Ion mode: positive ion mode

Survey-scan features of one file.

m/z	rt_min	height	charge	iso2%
595.593	15.62	3.0e1	-	-
532.480	15.62	2.4e1	-	-
494.461	15.62	2.4e1	-	-
589.541	15.62	2.3e1	-	-
610.617	15.63	4.3e1	-	-
534.503	15.63	3.6e1	-	-
142.990	15.63	3.2e1	-	-
565.537	15.63	2.6e1	-	-
563.525	15.63	2.4e1	-	-
555.558	15.63	2.1e1	-	-
928.254	15.63	1.6e1	-	-
440.355	15.63	1.5e1	-	-
302.899	15.63	9.8e0	-	-
639.150	15.63	8.1e0	-	-
453.791	15.64	3.7e1	-	-
484.392	15.64	3.2e1	-	-
628.573	15.64	3.0e1	1	-
549.503	15.64	2.5e1	-	-
561.510	15.64	2.4e1	-	-
523.498	15.64	2.1e1	-	-
584.611	15.64	1.7e1	-	-
671.625	15.64	1.6e1	-	-
514.528	15.64	1.5e1	-	-
157.000	15.64	1.1e1	-	-
541.556	15.64	1.8e1	-	-
756.745	15.64	1.2e1	-	-
244.887	15.64	1.1e1	-	-
113.519	15.64	1.1e1	-	-
459.344	15.64	9.1e0	-	-
646.618	15.65	4.2e1	-	-
678.693	15.65	2.9e1	-	-
110.019	15.65	1.7e1	-	-
424.363	15.65	1.7e1	-	-
472.486	15.65	1.0e1	-	-
596.608	15.66	4.4e1	-	-
284.915	15.66	3.0e1	-	-
690.685	15.66	2.9e1	-	-
715.182	15.66	2.2e1	-	-
684.631	15.66	2.1e1	-	-
380.334	15.66	1.9e1	-	-
112.093	15.66	1.9e1	-	-
526.537	15.67	3.8e1	-	-
117.962	15.67	1.7e1	-	-
518.466	15.67	1.4e1	-	-
471.365	15.67	1.1e1	-	-
548.521	15.68	4.7e1	-	-
522.507	15.68	4.1e1	-	-
664.662	15.68	3.6e1	-	-
551.523	15.68	2.8e1	-	-
136.026	15.68	1.4e1	-	-
616.570	15.69	4.6e1	-	-
498.500	15.69	2.6e1	-	-
698.657	15.69	1.8e1	-	-
679.669	15.69	1.7e1	-	-
594.580	15.69	5.6e1	-	-
146.984	15.69	3.4e1	-	-
623.635	15.69	2.7e1	-	-
101.509	15.69	2.6e1	-	-
357.254	15.69	2.1e1	-	-
521.488	15.69	2.0e1	-	-
470.470	15.69	1.3e1	-	-
101.965	15.69	9.1e0	-	-
149.023	15.69	8.1e0	-	-
634.625	15.70	5.1e1	1	-
429.407	15.70	3.5e1	-	-
672.644	15.70	3.1e1	-	-
665.653	15.70	2.2e1	-	-
507.462	15.70	1.7e1	-	-
732.744	15.70	9.1e0	-	-
614.532	15.71	3.6e1	-	-
526.531	15.71	3.3e1	-	-
577.554	15.71	2.7e1	-	-
422.312	15.71	2.5e1	-	-
625.644	15.71	2.1e1	-	-
138.976	15.71	2.0e1	-	-
188.975	15.71	8.7e0	-	-
620.602	15.72	5.2e1	-	-
540.549	15.72	4.7e1	-	-
186.981	15.72	4.3e1	-	-
720.729	15.72	2.0e1	-	-
103.961	15.72	1.8e1	-	-
531.386	15.72	1.1e1	-	-
532.478	15.73	2.7e1	-	-
520.478	15.73	2.7e1	-	-
556.569	15.73	2.7e1	-	-
589.553	15.73	2.7e1	-	-
506.466	15.73	2.3e1	-	-
611.622	15.73	2.1e1	-	-
527.541	15.73	1.9e1	-	-
100.960	15.73	1.6e1	-	-
604.576	15.74	5.4e1	-	-
632.604	15.74	4.9e1	1	-
605.572	15.74	3.5e1	-	-
546.503	15.74	2.9e1	-	-
505.433	15.74	1.7e1	-	-
114.016	15.74	1.3e1	-	-
546.491	15.75	3.0e1	-	-
647.627	15.75	3.0e1	-	-
600.541	15.75	2.6e1	-	-
617.575	15.75	2.6e1	-	-
